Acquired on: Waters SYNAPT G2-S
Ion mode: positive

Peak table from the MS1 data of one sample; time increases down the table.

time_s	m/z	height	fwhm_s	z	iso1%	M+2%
115	162.092	1.1e3	17	-	-	-
115	214.107	1.0e3	32	-	-	-
118	413.103	1.5e3	24	-	-	-
118	415.119	1.1e3	20	-	-	-
122	421.111	1.5e3	45	-	-	-
122	169.049	1.5e3	32	-	-	-
122	162.022	1.5e3	29	-	-	-
122	244.097	1.3e3	64	-	-	-
122	191.082	1.3e3	28	-	-	-
122	216.103	1.2e3	37	-	-	-
122	168.102	1.0e3	40	-	-	-
127	234.113	1.7e3	29	-	-	-
127	345.116	1.6e3	32	-	-	-
127	133.065	1.3e3	49	-	-	-
127	306.135	1.2e3	44	-	-	-
127	351.069	1.2e3	24	-	-	-
127	264.123	1.1e3	24	-	-	-
127	233.128	1.1e3	25	-	-	-
127	246.112	1.1e3	29	-	-	-
130	441.172	1.6e3	37	-	-	-
130	276.122	1.4e3	54	-	-	-
130	469.203	9.7e2	49	-	-	-
135	187.110	1.3e3	37	-	-	-
135	233.080	1.3e3	25	-	-	-
135	369.117	1.3e3	29	-	-	-
135	267.085	1.1e3	44	-	-	-
135	161.097	1.0e3	45	-	-	-
139	183.064	1.6e3	41	-	-	-
139	131.086	1.4e3	49	-	-	-
139	343.136	1.1e3	33	-	-	-
144	467.188	1.1e3	29	-	-	-
144	141.018	9.2e2	32	-	-	-
147	419.094	1.6e3	20	-	-	-
147	339.106	1.5e3	29	-	-	-
147	443.187	1.3e3	49	-	-	-
147	179.107	8.3e2	33	-	-	-
151	371.131	1.7e3	60	-	-	-
151	328.118	1.6e3	29	-	-	-
151	262.107	1.6e3	61	-	-	-
151	293.136	1.2e3	57	-	-	-
151	311.182	1.2e3	28	-	-	-
151	132.102	1.1e3	24	-	-	-
151	305.098	8.0e2	52	-	-	-
155	291.121	1.0e3	32	-	-	-
155	463.122	1.0e3	37	-	-	-
155	428.197	9.5e2	17	-	-	-
155	177.091	7.4e2	40	-	-	-
155	201.164	4.4e2	84	-	-	-
159	235.132	1.6e3	25	-	-	-
159	121.102	1.4e3	57	-	-	-
159	261.072	1.2e3	33	-	-	-
159	171.149	9.4e2	68	-	-	-
164	411.124	1.4e3	28	-	-	-
164	175.112	8.7e2	69	-	-	-
164	453.173	6.5e2	57	-	-	-
164	303.088	6.4e2	50	-	-	-
167	147.080	1.6e3	20	-	-	-
167	413.176	1.6e3	24	-	-	-
167	163.112	9.2e2	45	-	-	-
167	147.117	7.9e2	24	-	-	-
167	161.132	7.3e2	48	-	-	-
167	414.269	7.3e2	53	-	-	-
167	293.172	5.4e2	24	-	-	-
167	309.167	4.3e2	40	-	-	-
172	121.065	1.2e3	24	-	-	-
172	159.118	1.1e3	65	-	-	-
172	409.109	1.1e3	32	-	-	-
172	203.069	8.7e2	53	-	-	-
176	239.127	1.0e3	64	-	-	-
176	325.162	8.1e2	57	-	-	-
176	280.096	5.2e2	52	-	-	-
179	471.219	1.3e3	52	-	-	-
179	297.111	9.7e2	25	-	-	-
179	263.126	8.2e2	40	-	-	-
184	359.132	1.4e3	28	-	-	-
184	425.173	1.1e3	52	-	-	-
184	439.121	8.3e2	43	-	-	-
184	109.102	6.6e2	50	-	-	-
184	455.188	6.4e2	32	-	-	-
184	178.086	5.9e2	37	-	-	-
184	451.157	4.9e2	37	-	-	-
184	123.118	4.8e2	36	-	-	-
187	453.208	1.6e3	60	1	32	-
187	396.168	1.2e3	45	-	-	-
187	469.169	1.1e3	25	-	-	-
187	253.142	7.9e2	50	-	-	-
187	279.121	6.5e2	48	-	-	-
187	219.174	5.1e2	40	-	-	-
187	307.152	3.9e2	41	-	-	-
187	214.986	2.7e2	48	-	-	-
192	395.133	1.5e3	28	-	-	-
192	245.079	9.1e2	61	-	-	-
192	411.162	8.3e2	16	-	-	-
192	301.075	7.8e2	106	-	-	-
192	405.117	6.2e2	60	-	-	-
192	467.151	6.1e2	52	-	-	-
192	345.146	5.4e2	23	-	-	-
192	224.030	4.8e2	23	-	-	-
196	193.050	1.3e3	41	-	-	-
196	265.142	1.2e3	20	-	-	-
196	173.133	9.0e2	56	-	-	-
196	237.934	4.5e2	31	-	-	-
200	187.112	1.1e3	20	-	-	-
200	465.168	7.7e2	33	-	-	-
200	195.065	6.8e2	16	-	-	-
200	132.081	5.5e2	40	-	-	-
200	219.138	5.2e2	52	-	-	-
200	196.913	3.1e2	28	-	-	-
204	231.101	1.3e3	16	-	-	-
204	203.107	1.1e3	25	-	-	-
204	146.060	1.0e3	36	-	-	-
204	201.956	6.2e2	76	-	-	-
204	295.187	4.8e2	36	-	-	-
204	282.222	3.4e2	76	-	-	-
207	165.091	1.7e3	25	-	-	-
207	199.022	1.6e3	15	-	-	-
207	277.104	1.4e3	23	-	-	-
207	232.099	1.1e3	28	-	-	-
207	225.125	9.7e2	25	-	-	-
212	469.178	1.4e3	20	-	-	-
212	125.097	9.4e2	36	-	-	-
212	455.221	8.1e2	44	-	-	-
212	111.044	5.5e2	28	-	-	-
212	305.138	4.9e2	20	-	-	-
220	163.113	7.6e2	31	-	-	-
220	110.009	3.8e2	72	-	-	-
220	257.082	2.6e2	33	-	-	-
224	316.212	9.0e2	20	-	-	-
224	112.956	8.9e2	228	-	-	-
224	267.158	6.8e2	31	-	-	-
224	427.150	3.5e2	20	-	-	-
228	249.112	1.6e3	23	-	-	-
228	165.055	1.6e3	20	-	-	-
228	499.120	1.2e3	15	-	-	-
228	497.126	1.1e3	20	-	-	-
228	136.932	1.0e3	117	-	-	-
228	239.092	9.5e2	25	-	-	-
228	209.153	9.3e2	12	-	-	-
228	114.972	8.9e2	44	-	-	-
228	401.141	7.1e2	33	-	-	-
228	321.169	4.3e2	20	-	-	-
228	233.079	3.8e2	25	-	-	-
228	141.019	3.4e2	28	-	-	-
228	411.164	2.8e2	33	-	-	-
228	247.893	2.6e2	53	-	-	-
232	473.199	1.5e3	43	-	-	-
232	477.137	1.5e3	25	-	-	-
232	161.097	1.2e3	16	-	-	-
232	229.082	7.3e2	20	-	-	-
232	156.043	5.9e2	61	-	-	-
232	214.918	4.7e2	155	-	-	-
232	102.014	3.4e2	56	-	-	-
235	215.107	1.4e3	20	-	-	-
235	269.136	1.1e3	59	-	-	-
235	443.153	1.1e3	31	-	-	-
235	387.161	1.1e3	20	-	-	-
235	405.114	1.0e3	15	-	-	-
235	220.111	5.1e2	107	-	-	-
235	205.121	4.9e2	20	-	-	-
235	179.065	4.0e2	128	-	-	-
235	273.110	3.9e2	44	-	-	-
235	149.023	2.7e2	41	-	-	-
240	199.181	1.0e3	40	-	-	-
240	269.911	4.1e2	28	-	-	-
240	213.922	3.5e2	48	-	-	-
240	145.930	3.0e2	68	-	-	-
240	138.965	2.4e2	41	-	-	-
243	425.177	1.4e3	28	-	-	-
243	125.987	1.4e3	265	-	-	-
243	271.151	6.9e2	36	-	-	-
243	179.918	3.8e2	64	-	-	-
243	147.044	3.7e2	28	-	-	-
243	169.086	3.6e2	43	-	-	-
243	137.965	2.7e2	53	-	-	-
248	141.959	1.1e3	245	-	-	-
248	523.253	7.1e2	23	-	-	-
252	326.196	1.5e3	28	-	-	-
252	189.091	1.2e3	48	-	-	-
252	385.122	1.0e3	16	-	-	-
252	107.050	5.2e2	41	-	-	-
252	116.975	4.0e2	64	-	-	-
256	161.060	1.5e3	20	-	-	-
256	548.268	4.4e2	16	-	-	-
256	171.101	2.3e2	16	-	-	-
256	288.920	1.7e2	20	-	-	-
260	287.203	1.4e3	28	-	-	-
260	337.161	3.3e2	56	-	-	-
260	177.959	3.2e2	48	-	-	-
263	185.117	1.3e3	23	-	-	-
263	167.107	1.2e3	12	-	-	-
263	149.097	1.1e3	20	-	-	-
263	413.141	7.5e2	44	-	-	-
263	215.128	6.9e2	20	-	-	-
263	309.131	3.0e2	64	-	-	-
268	223.132	1.5e3	40	-	-	-
268	209.116	1.4e3	20	-	-	-
268	455.184	1.3e3	20	-	-	-
268	132.081	9.3e2	25	-	-	-
268	237.149	4.3e2	28	-	-	-
268	175.148	3.8e2	23	-	-	-
268	237.110	3.6e2	56	-	-	-
268	435.198	2.7e2	41	-	-	-
271	143.086	1.6e3	25	-	-	-
271	165.128	1.6e3	28	-	-	-
271	131.086	1.6e3	16	-	-	-
271	133.102	1.5e3	23	-	-	-
271	313.155	1.5e3	21	-	-	-
271	211.110	1.5e3	25	-	-	-
271	145.102	1.4e3	20	-	-	-
271	171.081	1.4e3	32	-	-	-
271	119.086	1.3e3	32	-	-	-
271	232.997	1.3e3	25	-	-	-
271	239.106	1.3e3	20	-	-	-
271	405.084	1.3e3	28	-	-	-
271	159.029	1.2e3	16	-	-	-
271	128.062	1.1e3	28	-	-	-
271	165.090	1.1e3	23	-	-	-
271	187.112	1.0e3	32	-	-	-
271	183.117	9.8e2	25	-	-	-
271	109.102	9.1e2	40	-	-	-
271	171.118	9.1e2	36	-	-	-
271	203.071	8.5e2	16	-	-	-
271	189.127	8.3e2	16	-	-	-
271	175.112	8.1e2	20	-	-	-
271	207.138	7.9e2	25	-	-	-
271	123.044	7.9e2	20	-	-	-
271	157.101	6.9e2	28	-	-	-
271	251.094	6.8e2	40	-	-	-
271	141.070	6.4e2	43	-	-	-
271	173.097	6.1e2	35	-	-	-
271	213.128	5.9e2	28	-	-	-
271	152.062	5.2e2	28	-	-	-
271	185.133	4.8e2	32	-	-	-
271	217.084	4.7e2	32	-	-	-
271	145.063	4.4e2	33	-	-	-
271	203.143	3.9e2	32	-	-	-
271	109.065	3.7e2	64	-	-	-
276	273.111	8.1e2	28	-	-	-
276	131.951	6.8e2	193	-	-	-
276	387.159	3.5e2	44	-	-	-
276	215.017	1.7e2	43	-	-	-
280	235.132	8.8e2	53	-	-	-
280	221.117	5.6e2	15	-	-	-
280	281.135	3.8e2	35	-	-	-
280	166.959	2.4e2	72	-	-	-
284	460.113	1.6e3	23	-	-	-
284	292.076	1.5e3	23	-	-	-
284	202.048	5.7e2	40	-	-	-
284	217.122	5.2e2	33	-	-	-
284	154.966	4.7e2	40	-	-	-
284	187.127	4.6e2	79	-	-	-
284	113.940	4.5e2	92	-	-	-
284	239.088	2.5e2	28	-	-	-
284	101.964	2.4e2	33	-	-	-
284	545.284	2.2e2	31	-	-	-
288	333.130	1.6e3	20	-	-	-
288	205.122	1.2e3	20	-	-	-
288	407.166	1.2e3	20	-	-	-
288	129.071	3.8e2	23	-	-	-
288	138.971	3.8e2	48	-	-	-
288	123.116	2.7e2	39	-	-	-
288	135.992	2.6e2	67	-	-	-
291	158.962	1.2e3	184	-	-	-
291	191.143	8.1e2	36	-	-	-
291	103.956	3.8e2	79	-	-	-
296	163.076	1.3e3	20	-	-	-
296	307.114	1.1e3	24	-	-	-
296	114.972	7.8e2	107	-	-	-
296	181.933	6.2e2	123	-	-	-
296	411.200	5.4e2	48	-	-	-
296	309.937	5.1e2	81	-	-	-
296	211.132	3.9e2	28	-	-	-
296	201.072	2.9e2	67	-	-	-
299	457.203	6.6e2	36	-	-	-
299	179.917	4.9e2	87	-	-	-
299	110.009	4.7e2	31	-	-	-
299	306.190	3.5e2	23	-	-	-
299	213.922	3.3e2	75	-	-	-
299	116.951	3.3e2	56	-	-	-
304	126.972	1.3e3	216	-	-	-
304	385.146	1.3e3	20	-	-	-
304	289.102	1.1e3	13	-	-	-
304	167.917	1.0e3	181	-	-	-
304	107.086	1.0e3	16	-	-	-
304	209.928	5.9e2	135	-	-	-
304	383.133	3.2e2	23	-	-	-
304	171.101	2.5e2	64	-	-	-
304	177.957	2.4e2	49	-	-	-
307	245.894	1.0e3	176	-	-	-
307	130.967	9.8e2	196	-	-	-
307	159.957	9.3e2	112	-	-	-
307	250.899	7.4e2	185	-	-	-
307	493.241	3.1e2	28	-	-	-
307	111.968	3.0e2	119	-	-	-
307	168.102	2.9e2	31	-	-	-
307	259.094	2.2e2	52	-	-	-
312	473.239	1.4e3	16	-	-	-
312	218.928	1.4e3	92	-	-	-
312	117.935	1.1e3	107	-	-	-
312	142.967	8.8e2	168	-	-	-
312	191.940	6.4e2	184	-	-	-
312	209.939	6.3e2	39	-	-	-
312	307.859	4.8e2	49	-	-	-
312	193.131	3.4e2	52	-	-	-
312	135.044	3.0e2	52	-	-	-
312	124.964	2.7e2	36	-	-	-
312	332.093	2.7e2	31	-	-	-
312	255.878	1.8e2	20	-	-	-
316	151.923	1.4e3	88	1	14	-
316	223.907	9.3e2	116	-	-	-
316	345.177	5.2e2	28	-	-	-
316	177.055	4.9e2	43	-	-	-
316	103.054	2.8e2	36	-	-	-
316	467.188	2.3e2	23	-	-	-
319	429.171	1.2e3	16	-	-	-
319	144.992	8.0e2	193	-	-	-
319	192.949	5.5e2	104	-	-	-
319	196.912	4.2e2	168	-	-	-
319	201.887	4.1e2	56	-	-	-
319	222.959	3.3e2	28	-	-	-
319	279.863	3.1e2	48	-	-	-
319	286.921	3.1e2	67	-	-	-
319	207.112	3.1e2	47	-	-	-
319	247.894	2.2e2	20	-	-	-
324	125.096	1.4e3	21	-	-	-
324	407.165	1.2e3	13	-	-	-
324	237.934	6.1e2	112	-	-	-
324	370.221	4.3e2	15	-	-	-
324	114.068	3.2e2	32	-	-	-
324	215.145	3.0e2	36	-	-	-
324	215.016	2.8e2	31	-	-	-
324	133.912	2.1e2	44	-	-	-
327	223.094	1.3e3	20	-	-	-
327	236.939	1.1e3	84	-	-	-
327	208.943	9.7e2	76	-	-	-
327	136.932	5.2e2	53	-	-	-
327	145.104	4.7e2	36	-	-	-
327	149.023	2.9e2	31	-	-	-
332	175.076	1.5e3	24	-	-	-
332	331.208	3.6e2	16	-	-	-
332	149.907	2.3e2	51	-	-	-
335	115.055	1.5e3	24	-	-	-
335	133.065	1.3e3	24	-	-	-
335	425.142	7.8e2	33	-	-	-
335	193.132	2.3e2	36	-	-	-
340	288.922	2.2e2	48	-	-	-
343	399.161	6.0e2	28	-	-	-
343	357.841	2.6e2	71	-	-	-
347	107.049	8.5e2	40	-	-	-
352	231.100	1.4e3	23	-	-	-
352	486.231	1.1e3	12	-	-	-
352	130.050	1.1e3	16	-	-	-
355	293.152	1.4e3	28	-	-	-
355	235.094	4.0e2	32	-	-	-
360	141.071	1.4e3	69	-	-	-
360	155.086	1.3e3	32	-	-	-
360	157.101	1.1e3	77	-	-	-
360	183.117	1.1e3	49	-	-	-
360	129.070	1.1e3	82	-	-	-
360	199.149	1.0e3	40	-	-	-
360	467.188	9.7e2	21	-	-	-
360	236.168	8.3e2	40	-	-	-
360	282.221	4.9e2	56	-	-	-
360	124.956	4.1e2	164	-	-	-
360	209.115	4.0e2	53	-	-	-
363	245.117	1.4e3	17	-	-	-
363	219.138	1.3e3	53	-	-	-
363	205.122	1.0e3	37	-	-	-
363	427.155	1.0e3	33	-	-	-
368	221.154	1.1e3	69	-	-	-
372	149.133	1.6e3	49	-	-	-
372	128.062	1.5e3	77	-	-	-
372	175.112	1.4e3	40	-	-	-
372	471.219	1.4e3	28	-	-	-
372	118.066	1.4e3	77	-	-	-
372	121.065	1.3e3	20	-	-	-
372	107.086	1.2e3	78	-	-	-
372	267.174	8.9e2	32	-	-	-
372	189.127	8.0e2	49	-	-	-
372	214.987	6.9e2	28	-	-	-
372	159.080	6.5e2	25	-	-	-
372	215.144	5.6e2	24	-	-	-
372	219.174	4.8e2	40	-	-	-
375	435.161	1.1e3	29	-	-	-
375	215.107	9.3e2	20	-	-	-
375	275.200	6.3e2	29	-	-	-
380	195.137	1.3e3	12	-	-	-
380	177.127	1.1e3	81	-	-	-
380	166.085	9.2e2	54	-	-	-
380	323.183	9.1e2	77	-	-	-
380	413.288	7.2e2	42	-	-	-
380	499.214	7.0e2	15	-	-	-
384	279.158	1.7e3	45	-	-	-
384	232.997	1.5e3	52	-	-	-
384	194.118	1.5e3	32	-	-	-
384	233.117	1.5e3	36	-	-	-
384	171.117	1.2e3	52	-	-	-
384	203.143	1.2e3	57	-	-	-
384	185.133	1.1e3	42	-	-	-
384	143.086	9.8e2	33	-	-	-
